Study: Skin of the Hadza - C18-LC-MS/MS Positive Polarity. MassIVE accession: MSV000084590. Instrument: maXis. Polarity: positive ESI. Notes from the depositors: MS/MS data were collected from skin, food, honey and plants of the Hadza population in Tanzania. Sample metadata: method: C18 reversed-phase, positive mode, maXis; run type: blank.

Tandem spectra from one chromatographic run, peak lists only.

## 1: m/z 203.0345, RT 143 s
{"peaks": [[99.9806,4297],[118.9746,2976],[119.9633,4958],[130.0830,3801],[143.9999,4629],[162.0098,10000],[162.9971,4297],[176.9810,3967],[181.0617,6362],[191.1010,3884]]}

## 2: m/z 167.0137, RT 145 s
{"peaks": [[84.9586,6714],[100.0781,5430],[124.0856,3428],[125.9864,10000],[126.9972,4285],[136.9074,3928],[143.9988,5073],[144.9599,9287],[148.1055,3215],[149.0263,3000]]}

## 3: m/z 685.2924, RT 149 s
{"peaks": [[200.1046,6162],[380.0633,7373],[401.7757,5557],[554.2189,7578],[555.2197,9194],[599.2401,5654],[628.2473,5352],[638.2546,6362],[665.7778,5654],[685.2917,10000]]}

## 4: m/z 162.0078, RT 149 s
{"peaks": [[137.0519,2971],[137.9840,2228],[139.9818,10000],[140.0568,2625],[143.9998,5200],[145.1015,2871],[149.0703,2228],[157.0117,2625],[158.0773,2278],[160.0733,2476]]}

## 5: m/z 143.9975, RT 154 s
{"peaks": [[84.9598,8022],[99.0825,5166],[102.9698,4724],[114.0925,4504],[121.9735,5605],[122.0181,8901],[123.0474,6592],[125.9882,6372],[127.0358,3735],[143.9950,10000]]}

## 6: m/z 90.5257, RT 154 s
{"peaks": [[79.0162,4153],[81.5210,2493],[82.0154,1692],[88.0226,10000],[88.2069,831],[90.5269,1969]]}

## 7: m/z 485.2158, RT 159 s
{"peaks": [[172.0983,5630],[179.0013,3579],[235.1292,3474],[254.1052,10000],[255.1200,3264],[256.1134,2842],[260.0003,2632],[329.1188,3843],[359.2240,3264],[375.1093,3369]]}

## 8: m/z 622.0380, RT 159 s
{"peaks": [[172.0999,2098],[268.1223,2277],[290.9271,5000],[330.0645,3035],[495.9917,2856],[503.1506,2277],[524.2155,2455],[551.2253,2233],[604.0413,2678],[622.0323,10000]]}

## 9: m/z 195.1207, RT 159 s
{"peaks": [[89.0608,3870],[110.9780,2964],[116.9695,2864],[136.0746,10000],[137.0730,2815],[157.0327,2563],[168.9764,2664],[170.9801,2312],[172.1017,5425],[177.1177,3215]]}

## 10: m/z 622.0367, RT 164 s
{"peaks": [[349.9664,1765],[351.9591,1732],[414.9977,2059],[451.7048,1765],[502.9154,1666],[540.0056,2321],[546.0249,1666],[576.1151,1699],[608.5906,2190],[622.0413,10000]]}

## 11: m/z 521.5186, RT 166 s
{"peaks": [[133.0876,7011],[230.9153,6492],[283.0834,9740],[376.1777,7530],[413.6705,7663],[438.7632,6884],[461.0575,6624],[462.9720,6884],[467.8574,8569],[507.5319,10000]]}

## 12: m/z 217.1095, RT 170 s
{"peaks": [[88.9469,1320],[116.0025,645],[166.0005,880],[166.9831,1642],[174.9952,1378],[177.9799,499],[179.9747,850],[199.1354,528],[200.1486,1965],[217.1080,10000]]}

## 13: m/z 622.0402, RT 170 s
{"peaks": [[111.0206,3372],[184.1246,3540],[226.0079,3877],[238.0881,4495],[245.9651,4214],[289.9587,3540],[359.0267,3596],[391.9942,3147],[541.5256,3484],[622.0413,10000]]}

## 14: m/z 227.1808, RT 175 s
{"peaks": [[114.0930,10000],[142.0425,1250],[154.0832,1809],[167.0348,1304],[167.9843,1462],[173.0468,1915],[182.9533,1304],[199.0236,1437],[204.9716,1356],[227.1804,2021]]}

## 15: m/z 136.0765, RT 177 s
{"peaks": [[75.0291,828],[103.0840,694],[108.0519,587],[114.0139,547],[128.0507,641],[129.0064,734],[133.0716,1055],[134.1145,160],[136.0771,10000]]}

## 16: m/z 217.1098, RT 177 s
{"peaks": [[105.0351,1941],[111.0485,1984],[158.0854,2700],[164.0400,1898],[177.1014,3250],[186.0842,1984],[193.0534,2194],[197.1356,1857],[204.0995,2068],[217.1070,10000]]}

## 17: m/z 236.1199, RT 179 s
{"peaks": [[86.0978,3352],[114.0945,3855],[152.0911,2905],[159.0672,10000],[175.1171,4246],[205.0349,3911],[207.0755,3574],[219.0602,3296],[220.0470,2625],[226.8887,3127]]}

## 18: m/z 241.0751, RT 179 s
{"peaks": [[134.0960,420],[138.9933,381],[173.0500,468],[181.0507,1261],[182.0434,492],[190.0457,587],[195.1279,396],[204.0511,452],[223.9723,388],[241.0756,10000]]}

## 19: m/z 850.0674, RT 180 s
{"peaks": [[268.0246,3386],[340.6891,3599],[471.9821,3704],[675.9910,4602],[743.4794,3650],[760.8077,2964],[808.0208,10000],[809.0356,3491],[819.2626,3333],[850.0687,4551]]}

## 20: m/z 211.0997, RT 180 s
{"peaks": [[125.9914,6074],[128.9928,6074],[129.0538,4954],[158.0628,7476],[175.1055,9253],[186.9883,5605],[191.0914,5142],[195.1277,10000],[200.1061,5889],[211.0978,9253]]}

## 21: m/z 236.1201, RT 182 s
{"peaks": [[124.0420,2015],[154.0569,2673],[154.9763,2209],[159.0682,10000],[160.0708,2054],[201.0719,2286],[204.9699,2325],[218.1167,2131],[219.1195,2325],[236.1201,4883]]}

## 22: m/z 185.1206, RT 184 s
{"peaks": [[99.0635,351],[127.0979,1589],[128.1006,369],[144.0020,376],[145.1084,1392],[163.1202,4370],[164.1224,300],[181.1320,979],[181.1716,263],[185.1211,10000]]}

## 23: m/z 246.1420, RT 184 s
{"peaks": [[87.0472,4382],[101.0605,3828],[112.0821,3643],[121.1036,4260],[172.0991,10000],[176.9353,3457],[185.0961,7222],[186.1192,5986],[198.0977,3643],[201.0919,3457]]}

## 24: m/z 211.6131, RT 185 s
{"peaks": [[91.0243,7422],[99.0470,5981],[144.0040,6494],[159.0687,7939],[166.9383,5981],[176.1005,6084],[193.1461,5771],[195.1064,5771],[200.0993,10000],[209.0637,6494]]}

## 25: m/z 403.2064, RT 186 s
{"peaks": [[157.1124,2112],[159.0698,3545],[185.1194,10000],[199.0026,2471],[269.1301,2430],[286.0150,2231],[338.1738,2590],[346.0803,2668],[390.1930,2231],[401.4024,2949]]}

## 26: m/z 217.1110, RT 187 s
{"peaks": [[132.0004,2007],[149.1029,1833],[158.0834,1973],[177.9868,1833],[200.0305,1869],[206.0791,2527],[213.9824,1833],[214.0405,1937],[215.0598,2076],[217.1105,10000]]}

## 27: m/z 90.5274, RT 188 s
{"peaks": [[79.1756,312],[88.0254,10000]]}

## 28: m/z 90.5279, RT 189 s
{"peaks": [[79.0201,10000],[85.4375,1475],[87.0031,2489],[88.0237,6177],[90.5302,4517]]}

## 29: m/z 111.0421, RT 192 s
{"peaks": [[79.0183,4883],[87.0039,3623],[88.0270,7246],[92.0233,3623],[97.0311,10000],[99.0196,2678],[100.0153,4094],[101.1379,2756],[109.0158,1417]]}

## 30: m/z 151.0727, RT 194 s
{"peaks": [[110.0424,6001],[113.9730,5049],[132.9561,5903],[135.0043,5430],[137.0635,7334],[140.0427,6284],[149.0534,5332],[149.0704,10000],[149.1627,4666],[151.0755,6001]]}

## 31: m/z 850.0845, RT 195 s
{"peaks": [[172.0991,3999],[228.9240,3872],[279.9809,3806],[431.9618,5034],[457.9103,4709],[577.1744,3547],[584.7604,3291],[808.0314,7095],[809.0377,7676],[850.0909,10000]]}

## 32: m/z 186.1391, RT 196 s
{"peaks": [[75.0272,492],[125.9912,414],[127.0995,1383],[145.1085,2830],[146.1115,522],[163.1215,10000],[164.1236,1007],[165.1199,387],[181.1325,1833],[186.1389,6021]]}

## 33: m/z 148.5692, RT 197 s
{"peaks": [[99.0836,4946],[114.0430,6128],[117.8861,3010],[118.0200,6128],[125.0086,4731],[129.9924,3655],[131.0577,2903],[132.0108,10000],[145.0679,4302],[147.0503,3333]]}

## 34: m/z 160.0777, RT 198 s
{"peaks": [[87.0483,4500],[97.9983,10000],[101.9522,5000],[115.0497,9126],[118.9834,5249],[128.0279,7251],[136.9567,4751],[141.9386,4751],[149.0683,5498],[160.0739,7998]]}

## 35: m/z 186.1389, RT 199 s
{"peaks": [[99.0649,857],[103.0593,485],[127.0757,403],[127.0995,1913],[145.1103,3901],[146.1135,1182],[163.1214,10000],[164.1238,1775],[181.1338,2307],[186.1378,7432]]}

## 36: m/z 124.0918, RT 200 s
{"peaks": [[81.0502,327],[88.0248,3398],[104.0365,5361],[106.0805,850],[107.0513,3203],[121.0197,3594],[124.0924,10000]]}

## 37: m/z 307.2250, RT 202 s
{"peaks": [[121.0187,3650],[122.0208,1497],[137.0120,4763],[178.9800,1405],[195.1054,2153],[205.1208,1715],[223.1363,1478],[236.1158,1368],[239.1213,1752],[307.2274,10000]]}

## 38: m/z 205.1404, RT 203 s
{"peaks": [[107.0887,1056],[130.9741,1235],[132.0320,1434],[141.9887,1016],[144.1075,2131],[189.0090,996],[193.0126,1116],[193.0734,1375],[203.0960,1315],[205.1399,10000]]}

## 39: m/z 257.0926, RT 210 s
{"peaks": [[103.0842,3984],[114.0948,10000],[117.0810,5112],[133.0304,5791],[151.0370,4888],[151.1543,4211],[175.0867,4285],[194.0671,4436],[210.0144,4060],[216.0687,7671]]}

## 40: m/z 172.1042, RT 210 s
{"peaks": [[87.0488,969],[88.9624,1018],[113.9717,1002],[114.0973,10000],[119.0166,756],[143.8265,1002],[149.0792,1018],[153.1063,771],[155.1142,837],[160.0808,1051]]}

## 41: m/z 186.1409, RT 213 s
{"peaks": [[75.0301,383],[89.0441,633],[99.0658,433],[127.1004,1604],[128.1041,463],[145.1105,3105],[163.1233,10000],[164.1256,1382],[181.1348,1906],[186.1407,3215]]}

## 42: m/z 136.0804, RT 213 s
{"peaks": [[94.0712,539],[119.9689,647],[124.0581,889],[133.0629,431],[136.0809,10000]]}

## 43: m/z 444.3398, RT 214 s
{"peaks": [[119.9841,7085],[177.1189,6562],[189.9928,6562],[221.1452,6772],[298.1374,5728],[309.1717,6250],[382.0166,6353],[386.1703,6665],[427.3155,7915],[444.3431,10000]]}

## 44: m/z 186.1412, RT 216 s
{"peaks": [[75.0291,476],[99.0670,466],[127.0991,1937],[145.1113,2284],[146.1167,300],[163.1236,10000],[164.1256,1265],[181.1360,1799],[182.1371,310],[186.1405,3098]]}

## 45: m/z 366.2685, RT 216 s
{"peaks": [[194.1068,4045],[229.0227,4551],[235.2020,4102],[254.1142,9775],[254.1626,4438],[265.2045,8257],[266.2089,9268],[294.2312,10000],[295.2422,4775],[366.2634,5562]]}

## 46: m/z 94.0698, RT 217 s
{"peaks": [[82.5442,2222],[83.5424,1930],[86.0064,1316],[91.5473,1725],[94.0703,10000]]}

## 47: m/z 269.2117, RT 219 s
{"peaks": [[114.0949,4634],[156.1464,4473],[186.1198,4309],[197.1735,10000],[198.1843,4553],[207.1250,4390],[225.2040,4229],[228.0234,4553],[230.1660,6909],[250.0863,4309]]}

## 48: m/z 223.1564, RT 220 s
{"peaks": [[116.0102,2854],[158.0597,1931],[163.1194,8042],[191.1328,1844],[200.1115,10000],[201.0464,1989],[201.1071,2651],[209.1085,1815],[218.1230,2190],[223.1564,2766]]}

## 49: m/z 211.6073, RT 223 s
{"peaks": [[116.0116,1875],[152.0557,1820],[158.0516,4646],[163.1105,1875],[192.0942,2554],[195.1226,2610],[200.0992,10000],[201.1034,1875],[202.0971,2065],[210.1058,2065]]}

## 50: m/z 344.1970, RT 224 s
{"peaks": [[158.0518,1271],[190.9578,1271],[190.9839,1459],[191.0622,1312],[191.0962,3604],[200.0997,5356],[263.1450,10000],[264.1400,2084],[275.0488,1438],[342.2940,1479]]}

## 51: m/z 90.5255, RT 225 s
{"peaks": [[79.0176,5669],[88.0217,10000],[90.5262,4834]]}

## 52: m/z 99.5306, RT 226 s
{"peaks": [[81.0685,4761],[97.0284,10000],[98.0160,1904]]}

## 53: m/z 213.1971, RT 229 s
{"peaks": [[114.0942,1541],[125.9974,1541],[130.0851,1703],[144.0252,1487],[150.0447,1514],[161.1385,1730],[195.1262,2783],[200.1019,1649],[201.1040,1865],[213.1980,10000]]}

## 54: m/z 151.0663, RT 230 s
{"peaks": [[101.0327,3206],[111.0163,3589],[128.0227,3206],[132.0058,4358],[137.0558,4231],[139.0719,3398],[140.0566,7886],[146.0602,4038],[149.0654,10000],[151.0683,6729]]}

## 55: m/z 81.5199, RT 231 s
{"peaks": [[79.0165,10000]]}

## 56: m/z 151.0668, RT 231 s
{"peaks": [[89.0615,3730],[95.0061,4851],[109.0207,4180],[110.0069,4180],[122.0539,4478],[137.0550,7241],[138.0575,4626],[140.0632,5522],[149.0611,7241],[151.0649,10000]]}

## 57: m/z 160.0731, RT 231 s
{"peaks": [[114.0917,2644],[115.0920,3794],[118.0241,7700],[119.9761,4253],[122.0473,5747],[124.0498,5518],[125.0950,4482],[128.0475,5977],[137.0582,5977],[141.9584,10000]]}

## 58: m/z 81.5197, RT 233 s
{"peaks": [[79.0183,6914],[79.0299,10000],[79.0653,2469]]}

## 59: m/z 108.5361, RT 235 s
{"peaks": [[86.0256,1450],[87.0012,9567],[98.0128,10000],[98.9926,6232]]}

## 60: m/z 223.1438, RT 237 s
{"peaks": [[107.0039,1589],[140.0408,2017],[149.0475,2000],[158.0527,2153],[163.1140,10000],[163.1339,1914],[200.0998,7812],[201.1031,1504],[206.0846,1453],[223.1443,3521]]}
